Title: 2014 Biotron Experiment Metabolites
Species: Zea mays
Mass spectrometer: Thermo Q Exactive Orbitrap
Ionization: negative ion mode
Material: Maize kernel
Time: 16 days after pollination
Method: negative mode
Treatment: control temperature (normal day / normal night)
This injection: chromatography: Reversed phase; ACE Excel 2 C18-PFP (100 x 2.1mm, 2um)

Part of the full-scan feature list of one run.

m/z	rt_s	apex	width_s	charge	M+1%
266.1028	797	1.9e5	5	1	12
90.9937	798	4.1e4	20	-	-
627.2998	799	4.1e4	3	1	51
559.3109	799	2.3e5	4	1	34
371.2439	799	4.3e4	4	-	-
295.2271	800	8.0e4	8	1	22
616.3012	800	6.1e4	6	1	30
173.9260	800	3.9e4	73	-	-
622.2890	801	9.1e4	7	1	37
836.2793	801	7.6e4	8	1	34
768.2934	801	2.1e5	7	1	29
100.9333	801	5.3e4	161	-	-
277.1807	801	7.3e4	4	1	22
796.5133	801	4.8e4	4	1	45
413.1555	801	4.0e4	4	-	-
554.3010	802	2.3e5	7	1	32
279.1634	802	2.0e5	6	1	15
504.3091	802	8.1e4	6	-	-
690.2756	802	4.9e4	8	-	-
694.2882	802	3.8e4	7	-	-
452.2782	803	3.1e5	4	1	26
381.2258	803	4.7e4	7	-	-
313.2386	803	2.6e5	7	1	20
91.0041	803	1.4e5	1	-	-
421.1883	803	1.1e5	5	1	23
262.0691	803	4.1e4	6	-	-
101.0240	804	1.3e5	14	-	-
387.1142	804	1.3e5	417	-	-
520.2653	804	5.4e4	5	-	-
389.1720	804	4.3e4	4	-	-
699.3819	804	7.8e4	5	-	-
308.0752	804	7.0e4	4	1	17
140.9861	805	1.5e5	6	-	-
271.2275	805	5.7e4	9	1	21
142.9817	806	8.1e4	6	-	-
113.0176	806	5.0e4	8	-	-
132.8678	807	1.9e5	30	-	-
285.2067	807	3.7e5	5	1	16
87.0082	807	2.1e5	2	-	-
112.9542	807	5.0e4	18	-	-
465.2142	808	6.0e4	5	1	24
211.1336	808	3.8e4	4	-	-
96.9597	809	1.4e5	14	-	-
140.9861	809	1.4e5	4	-	-
421.2263	809	7.9e4	5	1	21
87.0082	810	2.3e5	42	1	4
441.2532	811	2.4e5	5	1	23
485.2779	812	1.4e5	11	1	20
300.1238	812	4.3e4	5	1	29
142.9817	813	8.9e4	5	-	-
529.3050	813	5.3e4	5	1	33
379.1551	813	8.8e4	10	-	-
313.1640	814	3.8e4	9	-	-
588.2531	815	1.6e5	5	1	30
363.0903	815	6.9e4	10	1	24
656.2390	815	5.5e4	5	1	30
544.9669	816	1.9e5	15	1	16
140.9861	817	1.6e5	9	-	-
269.2118	817	8.0e4	5	1	19
75.0080	817	7.1e4	11	-	-
725.3972	817	3.9e4	5	1	50
283.1913	817	4.1e4	6	-	-
112.9724	817	7.7e4	8	-	-
90.9937	817	4.5e4	10	-	-
144.9771	818	4.8e4	29	-	-
619.2476	818	7.9e4	7	1	29
309.2067	819	1.4e5	12	-	-
413.1195	819	4.4e4	4	1	20
551.2595	819	2.6e5	8	1	27
91.0125	819	4.9e4	15	-	-
416.3380	819	3.9e4	6	1	39
345.1316	819	1.5e5	5	1	22
629.3161	820	4.6e4	4	1	35
561.3268	821	3.8e5	4	1	29
327.1967	821	8.5e4	4	-	-
75.0080	822	7.1e4	4	-	-
295.2271	823	1.3e5	8	-	-
247.1334	823	7.2e4	6	1	18
197.9628	823	3.8e4	27	-	-
501.2243	824	2.1e5	12	1	28
140.9861	824	1.6e5	15	-	-
259.0354	824	9.0e4	5	-	-
569.2107	824	8.1e4	10	1	26
101.0240	825	1.3e5	22	-	-
112.9533	825	5.0e4	4	-	-
323.1895	826	1.2e5	5	1	18
98.9554	826	8.3e4	152	-	-
478.2940	826	1.5e5	5	1	24
113.0177	826	5.1e4	3	-	-
256.0980	827	5.6e4	5	1	25
96.9597	828	1.3e5	11	-	-
381.2258	828	7.2e4	5	1	20
313.2386	829	3.9e5	6	1	20
112.9725	829	9.0e4	20	-	-
90.9937	829	5.2e4	9	-	-
509.2884	829	7.3e4	6	-	-
75.0080	829	6.4e4	6	-	-
113.0166	829	4.8e4	2	-	-
532.2977	830	3.8e4	7	-	-
744.2939	830	1.1e5	8	1	37
142.9817	830	1.0e5	20	-	-
598.2887	831	4.7e4	8	1	43
530.3008	831	1.1e5	8	1	27
629.3161	831	9.4e4	5	1	30
676.3041	831	3.2e5	7	1	31
610.3247	832	7.5e4	8	-	-
297.2429	832	3.0e5	6	1	21
812.2819	832	4.0e4	8	-	-
477.0241	833	1.7e5	8	1	21
365.2303	833	4.8e4	7	1	29
363.0311	833	1.0e5	8	1	21
92.0065	833	1.9e5	12	-	-
222.0771	834	7.4e4	5	-	-
399.0069	834	5.5e4	8	-	-
361.1669	835	3.3e5	6	1	18
142.9817	835	9.4e4	3	-	-
429.1537	835	8.8e4	5	-	-
367.2153	835	6.6e4	4	-	-
485.1784	835	4.9e4	22	-	-
144.9771	835	4.8e4	8	-	-
529.3011	835	4.2e4	4	-	-
445.2363	836	4.5e4	17	-	-
295.1839	836	4.4e4	6	-	-
267.1962	837	5.6e4	5	1	17
393.1715	837	1.0e5	18	-	-
309.2067	839	1.5e5	6	1	21
101.0240	839	1.3e5	16	-	-
112.9546	839	4.6e4	11	-	-
411.2424	841	4.1e4	5	-	-
243.1960	841	1.2e5	5	1	19
96.9597	841	1.1e5	20	-	-
179.0558	842	3.7e5	444	-	-
311.2226	842	3.6e5	6	1	18
142.9816	842	1.2e5	6	-	-
165.0406	842	8.5e4	5	-	-
379.2093	842	5.8e4	7	1	27
568.3507	842	4.4e4	6	-	-
75.0080	842	6.9e4	142	-	-
641.1216	842	4.2e4	6	-	-
233.1544	843	1.7e5	5	1	16
373.0704	843	4.7e4	9	-	-
702.3214	843	3.9e4	6	1	41
271.2275	843	4.5e4	4	-	-
91.0125	843	3.9e4	12	-	-
634.3324	844	1.0e5	7	1	33
225.1495	845	7.5e4	4	-	-
267.1599	846	1.7e5	4	1	17
257.1312	846	1.1e5	5	1	17
140.9861	848	1.8e5	26	-	-
349.2055	848	5.0e4	7	-	-
112.9534	848	5.5e4	7	-	-
291.1597	848	4.4e4	9	-	-
142.9816	849	1.3e5	8	-	-
267.1961	851	1.6e5	5	1	20
112.9723	851	7.2e4	25	-	-
113.0176	852	5.3e4	14	-	-
112.9542	853	4.7e4	4	-	-
594.9622	854	1.0e5	17	1	18
307.1950	854	5.8e4	6	1	18
113.0166	854	5.0e4	3	-	-
142.9816	855	1.3e5	4	-	-
87.0082	856	1.8e5	27	-	-
100.9606	856	7.2e4	62	-	-
361.2056	856	5.6e4	5	1	25
112.9537	856	5.1e4	3	-	-
293.2121	857	1.2e5	14	-	-
271.2275	858	8.9e4	5	1	21
405.1918	858	8.1e4	5	1	19
409.2353	859	1.1e5	11	-	-
96.9597	859	1.0e5	1	-	-
347.0584	859	1.7e5	5	1	21
461.0832	860	6.8e4	6	-	-
113.0172	860	5.0e4	11	-	-
96.9597	861	1.0e5	66	-	-
265.1266	861	2.5e5	5	1	16
142.9817	862	1.2e5	7	-	-
91.0043	862	1.3e5	4	-	-
407.1873	862	6.8e4	21	-	-
140.9861	863	1.7e5	5	-	-
227.0772	863	5.2e4	231	-	-
112.9538	863	4.9e4	5	-	-
299.2589	863	1.2e5	9	1	22
133.0142	863	4.5e4	85	-	-
101.0240	864	1.3e5	135	-	-
92.0065	865	1.9e5	33	-	-
142.9817	866	1.3e5	4	-	-
239.0674	866	2.1e5	5	1	10
449.2195	866	4.5e4	5	-	-
307.1949	867	3.8e5	6	1	15
267.1961	867	8.8e4	5	1	17
112.9725	868	7.2e4	4	-	-
113.0168	871	4.6e4	3	-	-
425.2574	871	2.8e5	5	1	24
435.2514	871	3.8e4	12	-	-
140.9861	872	1.9e5	10	-	-
469.2830	873	1.2e5	5	1	25
513.3107	874	5.0e4	5	1	35
557.3365	874	3.9e4	3	-	-
112.9724	875	6.7e4	14	-	-
860.6456	876	6.1e4	80	-	-
286.9438	876	3.2e5	5	1	15
290.9376	876	8.4e4	5	1	18
313.2385	877	1.5e5	6	1	24
257.2123	877	6.0e4	5	1	23
269.2116	878	1.1e5	5	1	19
480.3093	880	5.7e4	6	-	-
92.0065	881	1.8e5	10	-	-
87.0082	881	1.7e5	14	-	-
91.0126	881	3.9e4	7	-	-
253.1265	882	2.1e5	7	1	18
112.9532	882	4.5e4	6	-	-
255.1965	882	3.8e4	5	-	-
140.9861	883	1.9e5	12	-	-
445.2987	883	1.1e5	16	1	22
363.2148	883	8.8e4	5	1	25
113.0177	883	4.8e4	13	-	-
515.2385	884	1.2e5	21	1	26
431.2016	884	4.0e4	4	1	32
277.1438	884	5.7e4	5	1	18
341.2332	884	5.0e4	6	-	-
112.9543	884	4.5e4	2	-	-
369.2200	885	6.7e4	26	-	-
92.0065	886	1.7e5	55	-	-
449.2577	887	3.9e4	19	-	-
208.0541	888	4.4e4	250	-	-
113.0166	889	4.6e4	5	-	-
308.2228	889	6.0e4	5	1	21
351.2211	890	2.0e5	5	1	19
112.9724	892	5.4e4	3	-	-
363.2144	893	6.9e4	5	1	27
768.5358	894	9.0e4	52	-	-
895.5511	894	3.9e4	90	-	-
333.2194	895	8.1e4	12	-	-
87.0082	895	1.4e5	2	-	-
644.9599	896	6.3e4	21	1	17
269.2119	896	1.7e5	5	1	22
140.9861	897	1.9e5	2	-	-
165.0404	897	5.4e4	12	-	-
239.0596	897	1.1e5	6	-	-
479.0810	898	1.2e5	5	1	30
112.9725	898	7.6e4	3	-	-
345.1858	898	4.6e4	5	-	-
140.9861	898	1.9e5	6	-	-
87.0082	898	1.5e5	17	-	-
395.2461	898	1.1e5	5	1	22
321.2104	901	3.7e5	7	1	21
389.1977	901	4.2e4	6	1	26
800.5454	901	5.6e4	158	-	-
767.5312	901	1.9e5	55	-	-
439.2731	901	5.0e4	5	-	-
112.9723	902	5.8e4	6	-	-
113.0167	902	4.4e4	5	-	-
142.9817	904	1.6e5	38	-	-
249.1493	905	1.9e5	5	1	16
813.4906	905	4.5e4	149	-	-
350.2694	906	4.9e4	4	-	-
140.9861	907	2.1e5	4	-	-
142.9817	907	1.6e5	8	-	-
569.3651	907	4.5e4	9	1	30
568.3613	909	1.6e5	8	-	-
140.9861	910	2.0e5	9	-	-
608.4236	911	5.4e4	16	1	28
181.0714	911	2.1e5	393	-	-
311.2225	911	5.6e4	7	1	25
271.2274	912	2.8e5	5	1	17
339.2151	913	4.8e4	5	1	20
607.4210	914	1.3e5	14	-	-
142.9815	914	1.6e5	2	-	-
87.0082	914	1.5e5	8	-	-
98.9553	914	1.0e5	86	-	-
269.2117	915	3.3e5	5	1	19
363.2147	915	6.6e4	6	1	25
295.2271	916	3.8e5	6	-	-
337.1991	916	7.4e4	4	1	20
389.2466	916	4.7e4	5	-	-
870.5468	916	1.9e5	173	-	-
399.2751	916	5.0e4	5	1	24
804.5687	917	1.6e5	162	-	-
826.5588	917	4.1e5	173	1	49
828.5743	917	1.8e5	168	-	-
326.1887	917	1.2e5	5	1	17
112.9986	917	1.9e5	29	-	-
140.9861	919	2.0e5	4	-	-
112.9532	920	4.3e4	6	-	-
113.0167	922	4.5e4	7	-	-
746.5043	923	1.3e5	164	-	-
894.5481	923	7.2e4	117	-	-
140.9861	924	2.0e5	4	-	-
297.2436	926	1.5e5	8	1	21
142.9817	926	1.8e5	22	-	-
144.9771	926	8.3e4	89	-	-
389.2464	927	3.9e4	4	1	26
140.9861	927	2.0e5	4	-	-
509.0110	927	4.0e4	4	-	-
100.9607	928	1.2e5	58	-	-
98.9554	928	1.0e5	7	-	-
87.0082	928	1.3e5	3	-	-
896.5624	929	4.1e4	65	-	-
140.9861	931	2.0e5	2	-	-
363.2147	931	7.9e4	7	1	19
295.2270	931	4.3e5	6	1	18
844.6075	931	9.3e4	146	-	-
98.9553	933	1.1e5	2	-	-
113.0167	933	4.4e4	10	-	-
831.5966	934	2.9e5	162	-	-
356.1864	934	1.3e5	5	1	28
112.9723	935	6.3e4	4	-	-
140.9861	936	2.3e5	4	-	-
87.0082	936	1.3e5	28	-	-
871.5524	937	1.0e5	163	-	-
829.5784	937	7.9e4	167	-	-
745.5036	937	3.0e5	162	-	-
751.0736	937	8.6e4	4	1	42
142.9816	938	1.8e5	3	-	-
694.9561	938	4.8e4	24	-	-
898.5776	938	9.3e4	156	-	-
387.1556	938	5.1e4	6	1	29
142.9817	940	1.9e5	25	-	-
140.9861	940	2.2e5	11	-	-
144.9771	941	8.9e4	35	-	-
673.0954	943	3.8e4	6	1	52
92.0065	943	1.5e5	13	-	-
100.9607	944	1.1e5	4	-	-
140.9861	948	2.1e5	3	-	-
326.2334	948	4.1e4	5	-	-
313.0782	950	6.7e4	6	-	-
140.9861	951	2.0e5	6	-	-
239.0596	951	1.3e5	6	-	-
112.9725	952	6.6e4	3	-	-
106.0408	952	2.0e5	1	-	-
758.5413	955	3.3e5	11	1	48
112.9543	955	4.5e4	10	-	-
140.9861	956	2.0e5	7	-	-
841.5159	956	1.7e5	15	1	53
857.5202	957	4.2e5	26	1	53
98.9553	957	1.2e5	56	-	-
113.0177	959	4.5e4	14	-	-
271.2274	959	4.0e4	37	-	-
925.5082	960	6.5e4	26	-	-
356.1864	961	1.8e5	5	-	-
140.9861	962	1.9e5	6	-	-
357.1895	962	4.4e4	5	-	-
973.5640	964	4.8e4	11	-	-
87.0082	967	1.3e5	36	-	-
100.9607	968	1.3e5	33	-	-
140.9861	969	1.9e5	2	-	-
815.4992	969	4.0e4	18	1	49
142.9817	970	1.7e5	4	-	-
112.9533	974	4.7e4	17	-	-
91.0043	974	1.0e5	3	-	-
832.5074	976	1.7e5	28	1	32
681.2945	977	1.6e5	5	1	42
140.9861	977	2.2e5	10	-	-
92.0065	977	1.5e5	40	-	-
899.4916	978	5.0e4	27	-	-
142.9817	978	1.9e5	5	-	-
831.5051	980	3.4e5	28	-	-
534.1848	981	7.5e4	8	-	-
142.9817	982	1.9e5	3	-	-
113.0168	983	4.9e4	7	-	-
533.1820	983	2.3e5	8	-	-
140.9861	983	2.1e5	3	-	-
112.9724	985	6.3e4	5	-	-
279.2329	985	2.1e5	6	1	19
140.9861	985	2.0e5	2	-	-
415.2082	985	5.8e4	5	1	24
486.3974	986	9.2e4	121	-	-
347.2195	986	6.7e4	6	-	-
142.9817	987	1.8e5	8	-	-
407.2027	988	9.4e4	22	1	26
113.0179	990	4.5e4	9	-	-
758.5413	990	8.9e4	11	-	-
759.5465	992	4.3e4	10	-	-
101.0240	992	9.1e4	20	-	-
112.9723	992	7.4e4	2	-	-
297.2434	993	4.4e4	8	1	23
140.9861	993	2.1e5	1	-	-
100.9607	994	1.2e5	3	-	-
98.9553	995	1.2e5	7	-	-
140.9861	995	2.1e5	3	-	-
112.9533	997	4.8e4	3	-	-
621.4359	997	3.4e5	10	1	41
98.9553	998	1.4e5	2	-	-
113.0167	998	4.8e4	5	-	-
142.9817	999	2.0e5	9	-	-
112.9546	1000	4.0e4	3	-	-
140.9861	1001	2.0e5	6	-	-
98.9553	1001	1.3e5	3	-	-
98.9554	1004	1.4e5	4	-	-
157.0115	1004	2.4e5	400	-	-
144.9771	1006	1.2e5	36	-	-
520.9089	1006	6.1e4	106	-	-
118.9926	1006	5.2e4	346	-	-
244.9853	1006	8.9e4	92	-	-
112.9724	1006	7.6e4	7	-	-
218.0666	1007	6.1e4	75	-	-
536.1798	1007	5.7e4	72	-	-
98.9716	1007	7.1e4	97	-	-
926.3805	1007	6.4e4	74	-	-
111.0069	1008	9.9e4	15	-	-
